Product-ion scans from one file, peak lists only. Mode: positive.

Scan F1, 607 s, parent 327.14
data <- data.frame(x = c(152.150, 156.112, 157.191, 164.145, 166.022, 175.053, 180.176, 181.059, 183.124, 192.167, 195.242, 205.057, 211.247, 213.235, 226.119, 227.265, 229.242, 230.211, 236.155, 237.224, 238.021, 241.258, 262.331, 264.104, 266.041, 268.320, 280.282, 281.306, 282.352, 283.284, 284.342, 290.298, 308.160, 309.158, 310.282, 317.275),
  intensity = c(4, 17, 5, 5, 4, 4, 6, 5, 6, 4, 14, 4, 16, 12, 13, 15, 16, 4, 6, 22, 4, 4, 4, 5, 15, 6, 7, 10, 14, 10, 4, 7, 100, 51, 19, 7))

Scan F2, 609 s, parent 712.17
data <- data.frame(x = c(208.098, 365.248, 367.200, 368.156, 369.119, 370.213, 445.122, 509.277, 527.235, 528.351, 531.468, 543.099, 544.246, 551.376, 565.265, 580.865, 582.285, 583.350, 591.291, 592.248, 593.437, 594.409, 595.421, 596.385, 597.397, 598.401, 653.958, 667.265, 668.427, 669.533, 675.393, 676.378, 692.323, 693.352, 694.292, 695.314),
  intensity = c(39, 7, 9, 7, 19, 27, 12, 8, 100, 11, 10, 44, 8, 7, 14, 8, 8, 12, 7, 14, 9, 11, 14, 9, 7, 7, 9, 33, 20, 10, 16, 9, 17, 41, 64, 38))

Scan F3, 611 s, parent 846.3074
data <- data.frame(x = c(497.088, 501.208, 573.521, 596.382, 604.818, 620.520, 661.569, 675.213, 685.297, 689.399, 700.575, 702.621, 714.287, 715.591, 716.394, 718.310, 719.302, 720.735, 727.223, 728.410, 732.710, 734.398, 746.581, 757.088, 759.766, 786.817, 789.252, 793.403, 794.570, 797.861, 803.327, 804.458, 829.317, 830.302, 831.514, 838.456),
  intensity = c(10, 10, 10, 21, 13, 11, 9, 10, 14, 13, 13, 17, 16, 17, 9, 28, 17, 14, 17, 10, 15, 13, 17, 10, 11, 10, 12, 11, 9, 10, 30, 14, 100, 74, 30, 15))

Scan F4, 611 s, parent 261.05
data <- data.frame(x = c(120.103, 129.122, 140.177, 144.144, 147.087, 148.144, 158.178, 170.138, 173.185, 175.226, 183.150, 186.225, 188.210, 189.222, 201.121, 209.251, 212.150, 214.017, 215.246, 217.131, 218.170, 219.222, 224.137, 225.124, 226.094, 227.249, 230.181, 232.204, 233.262, 234.267, 242.154, 243.196, 244.161, 245.185, 250.903, 253.028),
  intensity = c(2, 89, 5, 3, 26, 26, 4, 4, 6, 4, 2, 3, 3, 9, 10, 3, 3, 14, 9, 23, 5, 4, 8, 8, 9, 4, 4, 12, 6, 3, 89, 100, 78, 11, 3, 4))

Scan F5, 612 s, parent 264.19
data <- data.frame(x = c(119.064, 120.156, 127.109, 130.081, 134.112, 146.183, 166.154, 167.193, 169.154, 173.115, 174.168, 175.226, 176.178, 177.221, 192.179, 193.122, 199.169, 201.238, 203.152, 204.085, 205.209, 206.217, 217.227, 219.225, 227.233, 228.026, 232.195, 233.256, 234.223, 235.182, 245.163, 246.126, 247.114, 249.238, 255.115, 262.229),
  intensity = c(6, 14, 8, 8, 8, 100, 19, 4, 4, 16, 5, 15, 5, 11, 6, 4, 4, 3, 13, 9, 10, 14, 22, 29, 4, 12, 3, 22, 14, 8, 92, 78, 36, 4, 48, 6))

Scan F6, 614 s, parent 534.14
data <- data.frame(x = c(192.101, 362.301, 365.299, 371.398, 372.218, 385.674, 390.262, 402.224, 404.250, 405.424, 406.313, 407.340, 414.185, 418.172, 419.376, 420.286, 421.307, 422.297, 432.168, 436.276, 446.368, 461.284, 468.757, 474.227, 475.179, 489.244, 490.249, 491.357, 498.529, 506.500, 515.196, 516.279, 517.239, 518.341, 523.892, 524.695),
  intensity = c(100, 44, 19, 14, 11, 11, 10, 12, 19, 19, 11, 18, 18, 17, 21, 26, 10, 12, 10, 13, 10, 14, 10, 17, 10, 26, 28, 16, 12, 16, 85, 67, 55, 12, 10, 10))

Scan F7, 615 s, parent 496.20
data <- data.frame(x = c(253.305, 305.277, 316.186, 322.324, 348.173, 349.122, 363.427, 365.334, 366.225, 367.239, 368.403, 376.168, 377.346, 378.281, 380.233, 381.219, 382.222, 383.380, 396.304, 398.313, 404.984, 406.205, 423.415, 433.506, 436.446, 437.356, 451.348, 452.230, 459.258, 460.327, 465.440, 467.369, 477.242, 478.300, 479.264, 486.240),
  intensity = c(7, 10, 6, 6, 12, 9, 6, 10, 8, 14, 9, 6, 8, 9, 15, 9, 19, 9, 6, 6, 6, 6, 7, 9, 8, 9, 24, 11, 15, 7, 7, 7, 100, 58, 15, 15))

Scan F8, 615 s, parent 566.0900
data <- data.frame(x = c(180.117, 223.232, 224.057, 266.703, 272.236, 333.359, 354.179, 365.262, 368.330, 381.446, 385.156, 386.319, 387.115, 402.203, 420.313, 438.390, 448.387, 449.453, 452.450, 453.406, 460.253, 478.353, 494.384, 495.502, 502.015, 505.126, 521.411, 522.315, 523.343, 530.508, 544.001, 547.302, 548.360, 549.368, 556.053, 557.802),
  intensity = c(81, 31, 86, 13, 11, 18, 18, 12, 12, 15, 32, 21, 17, 12, 14, 21, 18, 21, 16, 14, 14, 16, 11, 19, 14, 17, 15, 19, 13, 15, 13, 92, 100, 20, 19, 20))

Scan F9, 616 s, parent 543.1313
data <- data.frame(x = c(384.298, 399.282, 400.304, 415.268, 417.263, 418.413, 419.410, 420.330, 426.210, 427.340, 431.348, 433.263, 434.383, 447.462, 449.492, 456.394, 474.352, 475.242, 484.340, 486.228, 487.555, 490.376, 495.350, 502.215, 503.351, 504.330, 510.300, 511.345, 512.361, 516.398, 528.286, 529.334, 530.326, 531.344, 537.693, 538.389),
  intensity = c(18, 34, 20, 14, 22, 23, 28, 17, 16, 12, 29, 44, 14, 14, 15, 20, 13, 17, 20, 17, 12, 15, 15, 24, 40, 17, 14, 31, 18, 25, 99, 100, 44, 15, 19, 19))

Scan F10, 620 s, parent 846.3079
data <- data.frame(x = c(271.117, 289.110, 323.201, 325.162, 376.785, 430.185, 486.505, 503.393, 504.339, 507.604, 508.521, 539.060, 541.048, 557.574, 587.778, 606.253, 619.461, 633.668, 642.477, 647.768, 685.583, 688.731, 689.561, 713.604, 718.426, 728.179, 745.424, 746.422, 747.723, 755.759, 764.405, 827.146, 827.826, 828.500, 834.525, 837.910),
  intensity = c(19, 25, 21, 53, 23, 18, 35, 25, 22, 40, 19, 31, 16, 16, 15, 21, 20, 17, 22, 22, 51, 23, 25, 18, 19, 32, 21, 24, 15, 24, 19, 48, 36, 100, 27, 29))

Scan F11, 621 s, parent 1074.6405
data <- data.frame(x = c(463.469, 479.374, 610.363, 634.508, 687.579, 707.480, 708.490, 723.466, 724.590, 732.594, 733.495, 758.500, 759.565, 828.636, 829.882, 830.573, 831.506, 848.419, 931.786, 943.698, 959.596, 960.897, 961.635, 962.607, 975.612, 976.615, 1002.058, 1002.684, 1003.673, 1029.805, 1030.665, 1046.679, 1047.635, 1055.569, 1056.665, 1057.619),
  intensity = c(3, 19, 12, 3, 4, 6, 4, 69, 22, 6, 5, 18, 7, 5, 18, 100, 44, 7, 3, 3, 4, 8, 30, 20, 3, 6, 3, 16, 13, 3, 4, 11, 7, 7, 26, 11))

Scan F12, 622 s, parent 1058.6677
data <- data.frame(x = c(391.367, 392.449, 463.335, 464.447, 481.315, 594.423, 595.511, 618.224, 671.573, 699.416, 707.511, 708.627, 716.503, 717.564, 742.575, 743.622, 796.569, 814.537, 815.575, 832.579, 833.607, 915.671, 927.693, 945.606, 946.661, 959.735, 960.678, 970.642, 986.753, 987.776, 1014.854, 1022.732, 1030.656, 1031.738, 1040.697, 1041.716),
  intensity = c(16, 3, 37, 4, 11, 21, 4, 2, 7, 3, 86, 26, 3, 4, 20, 8, 2, 100, 34, 7, 2, 3, 3, 39, 17, 2, 5, 2, 19, 11, 3, 2, 12, 6, 27, 11))

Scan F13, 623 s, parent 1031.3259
data <- data.frame(x = c(391.329, 463.353, 464.398, 481.565, 527.253, 594.433, 595.534, 693.538, 694.561, 707.544, 708.507, 709.492, 714.603, 715.607, 786.510, 787.488, 788.563, 800.697, 801.602, 802.610, 869.323, 917.572, 918.618, 919.656, 931.667, 932.552, 933.635, 958.639, 959.617, 960.660, 971.280, 1002.709, 1003.744, 1012.602, 1013.581, 1014.735),
  intensity = c(32, 52, 27, 11, 37, 28, 19, 26, 28, 96, 71, 23, 18, 23, 100, 89, 22, 37, 26, 25, 15, 33, 50, 19, 15, 17, 15, 21, 26, 13, 23, 18, 24, 21, 42, 16))

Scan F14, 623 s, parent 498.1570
data <- data.frame(x = c(258.292, 316.320, 317.090, 318.268, 335.230, 336.193, 347.002, 350.243, 351.270, 355.349, 366.333, 368.308, 369.331, 377.324, 378.357, 382.292, 383.404, 384.364, 398.394, 400.344, 408.466, 409.406, 412.448, 425.315, 426.391, 437.298, 440.506, 453.184, 454.376, 461.193, 462.277, 468.719, 479.339, 480.365, 488.519, 489.331),
  intensity = c(12, 6, 13, 7, 19, 8, 8, 8, 17, 7, 6, 11, 21, 9, 10, 19, 9, 14, 15, 10, 8, 7, 10, 7, 14, 14, 9, 33, 9, 7, 9, 11, 100, 59, 16, 6))

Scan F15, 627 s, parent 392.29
data <- data.frame(x = c(118.138, 180.212, 230.194, 245.138, 246.102, 247.074, 260.168, 261.021, 262.113, 271.258, 274.198, 275.254, 277.269, 278.253, 279.243, 280.214, 294.328, 301.149, 302.287, 303.238, 317.320, 321.365, 331.257, 332.226, 333.346, 346.045, 347.142, 348.172, 355.232, 356.207, 361.315, 362.355, 373.272, 374.240, 375.162, 383.921),
  intensity = c(7, 5, 3, 4, 5, 2, 3, 4, 3, 2, 100, 12, 4, 4, 4, 2, 3, 5, 2, 6, 3, 2, 2, 2, 3, 3, 6, 4, 2, 6, 3, 2, 31, 30, 15, 2))

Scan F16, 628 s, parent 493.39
data <- data.frame(x = c(150.123, 305.165, 321.163, 330.189, 331.232, 332.173, 345.358, 347.149, 348.184, 349.278, 362.412, 364.225, 365.193, 366.203, 373.354, 375.309, 376.230, 378.449, 379.324, 380.355, 381.303, 395.353, 403.256, 404.215, 421.286, 432.172, 434.421, 439.439, 448.459, 449.250, 450.330, 457.268, 474.320, 475.261, 476.265, 484.322),
  intensity = c(13, 36, 9, 13, 14, 10, 12, 35, 62, 12, 10, 13, 15, 12, 11, 36, 11, 9, 21, 19, 10, 10, 17, 12, 9, 18, 9, 9, 11, 21, 15, 16, 58, 100, 69, 10))

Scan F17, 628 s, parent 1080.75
data <- data.frame(x = c(413.282, 425.213, 498.456, 598.529, 698.725, 711.587, 712.570, 716.634, 720.534, 721.511, 728.670, 729.510, 730.513, 738.563, 739.512, 764.617, 836.567, 921.865, 933.512, 949.608, 954.441, 960.208, 966.388, 982.753, 1016.786, 1018.669, 1026.350, 1035.885, 1036.810, 1044.680, 1045.688, 1052.632, 1053.397, 1062.626, 1063.669, 1064.403),
  intensity = c(1, 4, 2, 1, 4, 8, 1, 1, 3, 1, 3, 15, 1, 25, 5, 2, 2, 2, 2, 2, 1, 2, 2, 6, 2, 1, 1, 4, 2, 11, 3, 1, 1, 100, 20, 1))

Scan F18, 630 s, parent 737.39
data <- data.frame(x = c(509.426, 527.303, 550.354, 562.444, 574.446, 575.459, 589.345, 590.365, 591.286, 599.054, 606.527, 607.392, 608.495, 609.413, 615.947, 617.312, 621.300, 622.300, 623.671, 639.450, 647.364, 672.194, 674.388, 675.586, 676.264, 677.357, 691.537, 692.298, 693.438, 700.366, 701.413, 706.494, 718.326, 719.314, 720.374, 727.562),
  intensity = c(11, 11, 11, 7, 10, 9, 6, 15, 7, 7, 8, 13, 17, 8, 23, 9, 17, 15, 14, 6, 6, 10, 6, 7, 11, 9, 8, 28, 16, 10, 7, 9, 100, 83, 25, 17))

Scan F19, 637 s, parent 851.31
data <- data.frame(x = c(347.291, 348.217, 365.232, 467.148, 509.254, 510.324, 527.294, 528.251, 569.174, 629.280, 630.393, 671.237, 672.249, 689.291, 690.294, 731.292, 732.241, 761.374, 791.295, 792.305, 832.208, 833.319, 834.297),
  intensity = c(16, 1, 9, 6, 64, 6, 52, 6, 1, 12, 2, 76, 14, 100, 18, 8, 2, 1, 88, 19, 3, 14, 3))

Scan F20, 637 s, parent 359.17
data <- data.frame(x = c(129.141, 147.182, 178.150, 188.124, 195.104, 196.860, 204.244, 226.755, 228.186, 230.092, 241.115, 242.219, 244.193, 245.168, 253.895, 269.188, 270.218, 275.290, 287.302, 288.333, 289.217, 297.128, 298.184, 299.259, 300.261, 312.293, 314.323, 323.243, 324.308, 329.306, 330.235, 340.174, 341.107, 342.153, 343.008, 349.816),
  intensity = c(14, 10, 7, 9, 10, 10, 12, 8, 14, 7, 20, 12, 13, 16, 12, 42, 19, 8, 12, 9, 8, 8, 20, 21, 14, 9, 8, 11, 15, 8, 7, 87, 100, 39, 14, 10))

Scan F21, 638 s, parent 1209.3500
data <- data.frame(x = c(543.198, 705.244, 781.675, 798.072, 833.611, 868.511, 915.158, 942.361, 948.488, 1013.783, 1038.692, 1043.976, 1045.365, 1075.664, 1079.142, 1085.304, 1086.372, 1089.837, 1093.567, 1104.507, 1118.237, 1132.819, 1142.941, 1143.812, 1146.727, 1148.237, 1149.234, 1163.151, 1164.147, 1165.663, 1186.986, 1187.791, 1190.016, 1190.743, 1191.449, 1192.511),
  intensity = c(7, 100, 5, 8, 10, 7, 5, 7, 6, 7, 8, 7, 6, 7, 5, 8, 9, 5, 13, 5, 12, 11, 8, 8, 5, 9, 5, 12, 6, 9, 8, 5, 12, 21, 26, 5))

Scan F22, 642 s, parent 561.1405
data <- data.frame(x = c(219.183, 346.090, 347.256, 361.139, 364.730, 385.442, 390.219, 398.375, 399.416, 400.335, 413.118, 428.216, 429.352, 431.305, 432.509, 439.261, 440.218, 444.430, 445.363, 446.119, 447.160, 460.320, 470.345, 489.189, 496.233, 500.345, 501.860, 512.232, 516.310, 526.624, 530.328, 542.250, 543.349, 544.256, 545.322, 550.872),
  intensity = c(14, 11, 21, 9, 8, 9, 13, 17, 19, 9, 19, 12, 14, 27, 20, 9, 9, 13, 20, 14, 12, 8, 14, 10, 9, 10, 10, 12, 24, 12, 20, 100, 63, 31, 16, 17))

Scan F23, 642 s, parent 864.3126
data <- data.frame(x = c(635.518, 642.389, 682.375, 684.360, 689.424, 701.393, 730.364, 733.464, 734.501, 735.542, 736.464, 743.218, 746.595, 748.431, 749.412, 750.366, 761.386, 762.308, 763.493, 764.902, 773.350, 791.323, 801.396, 802.272, 818.631, 819.498, 820.469, 821.629, 827.495, 828.303, 829.389, 844.501, 845.480, 846.454, 847.479, 853.471),
  intensity = c(8, 15, 7, 7, 6, 10, 7, 8, 9, 9, 6, 6, 7, 14, 10, 6, 11, 14, 8, 6, 15, 7, 9, 6, 7, 20, 15, 6, 12, 8, 6, 27, 100, 66, 28, 8))

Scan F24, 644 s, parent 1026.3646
data <- data.frame(x = c(683.258, 686.463, 687.565, 689.055, 798.417, 812.566, 833.604, 862.701, 863.502, 864.481, 878.399, 879.587, 893.605, 894.515, 895.654, 896.465, 897.459, 905.104, 909.543, 910.460, 912.495, 913.588, 934.967, 965.197, 966.504, 980.505, 981.513, 982.503, 988.355, 989.687, 994.857, 995.939, 1006.555, 1007.498, 1008.494, 1009.584),
  intensity = c(10, 14, 15, 8, 10, 14, 9, 11, 15, 11, 13, 9, 17, 11, 13, 9, 10, 8, 9, 14, 9, 10, 9, 19, 16, 12, 10, 16, 13, 9, 10, 10, 67, 100, 88, 25))

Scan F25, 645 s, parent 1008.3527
data <- data.frame(x = c(325.090, 486.235, 487.124, 528.872, 648.505, 666.337, 681.497, 683.274, 685.486, 689.591, 712.495, 721.330, 727.060, 734.214, 810.433, 835.877, 844.464, 847.515, 851.236, 853.707, 862.297, 877.570, 879.675, 889.711, 892.623, 946.595, 953.243, 963.419, 964.638, 965.548, 971.402, 988.452, 989.440, 990.405, 991.479, 992.399),
  intensity = c(27, 11, 12, 9, 10, 14, 11, 10, 19, 10, 16, 10, 9, 9, 10, 16, 28, 11, 20, 12, 15, 27, 29, 13, 9, 11, 10, 9, 15, 10, 24, 100, 67, 57, 68, 9))

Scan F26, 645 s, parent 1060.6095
data <- data.frame(x = c(391.415, 463.417, 464.406, 479.390, 594.455, 595.527, 610.468, 707.569, 708.591, 709.605, 723.538, 724.607, 742.618, 743.614, 744.585, 814.593, 815.581, 816.549, 817.552, 830.532, 834.572, 945.681, 946.703, 947.657, 948.644, 961.657, 962.667, 986.687, 987.764, 988.763, 1030.755, 1031.708, 1032.692, 1040.635, 1041.692, 1042.665),
  intensity = c(13, 31, 15, 17, 20, 13, 12, 69, 50, 25, 51, 7, 15, 16, 16, 66, 68, 100, 16, 17, 7, 26, 33, 39, 8, 11, 8, 11, 17, 24, 7, 10, 16, 13, 26, 32))

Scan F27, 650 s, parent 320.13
data <- data.frame(x = c(116.057, 139.174, 140.158, 158.110, 174.195, 175.211, 182.197, 186.148, 188.103, 199.250, 204.158, 205.151, 211.194, 228.261, 229.277, 231.263, 233.270, 241.224, 248.052, 249.223, 257.264, 258.324, 259.152, 260.226, 261.187, 273.239, 274.172, 275.239, 276.290, 278.346, 283.222, 284.144, 301.235, 302.217, 303.215, 310.941),
  intensity = c(3, 2, 3, 2, 3, 2, 2, 6, 2, 2, 59, 6, 6, 2, 27, 2, 2, 2, 2, 2, 2, 2, 4, 10, 12, 4, 9, 5, 4, 2, 5, 3, 100, 38, 20, 2))

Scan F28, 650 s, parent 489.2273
data <- data.frame(x = c(276.262, 324.161, 326.152, 327.326, 334.364, 338.207, 341.310, 342.217, 357.325, 360.205, 361.182, 368.210, 371.404, 373.284, 374.209, 375.329, 376.408, 388.341, 389.269, 398.335, 399.316, 404.753, 428.081, 429.280, 430.394, 432.662, 444.396, 445.363, 446.659, 452.319, 453.347, 460.465, 470.291, 471.363, 472.292, 479.490),
  intensity = c(9, 8, 15, 9, 9, 9, 12, 9, 10, 14, 8, 8, 15, 15, 10, 16, 10, 11, 11, 10, 10, 7, 7, 8, 10, 7, 23, 17, 8, 12, 14, 7, 100, 59, 21, 20))

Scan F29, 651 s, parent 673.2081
data <- data.frame(x = c(329.314, 331.285, 347.216, 348.116, 349.189, 458.344, 492.311, 509.183, 510.262, 511.290, 525.340, 526.592, 528.288, 540.292, 543.366, 544.427, 552.273, 555.278, 556.184, 557.342, 558.295, 559.322, 572.297, 582.173, 583.390, 597.427, 612.227, 628.562, 629.383, 630.312, 636.461, 642.406, 654.281, 655.265, 656.348, 663.110),
  intensity = c(9, 9, 19, 19, 6, 10, 6, 22, 79, 14, 7, 7, 6, 5, 7, 10, 7, 13, 7, 11, 6, 6, 6, 5, 5, 7, 22, 29, 100, 8, 6, 8, 50, 66, 39, 6))

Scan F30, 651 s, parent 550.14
data <- data.frame(x = c(207.031, 208.052, 298.350, 303.175, 326.343, 338.256, 352.400, 381.331, 386.736, 387.440, 388.366, 411.332, 417.663, 420.182, 421.292, 422.451, 429.379, 432.419, 434.368, 435.330, 436.344, 449.346, 459.286, 479.397, 489.279, 505.236, 506.251, 507.533, 513.306, 519.056, 531.175, 532.260, 533.276, 534.411, 540.493, 548.604),
  intensity = c(6, 24, 7, 4, 4, 4, 4, 5, 5, 10, 6, 4, 4, 4, 9, 5, 5, 6, 5, 7, 10, 5, 5, 4, 5, 11, 6, 6, 5, 4, 47, 36, 13, 4, 8, 100))

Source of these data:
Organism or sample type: Bacillus
Acquired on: LTQ FT
Material: bacterial colony
Method: nanoDESI LTQ FT
Dataset: MS/MS networking guided analysis of molecule and gene cluster families - Figure 1
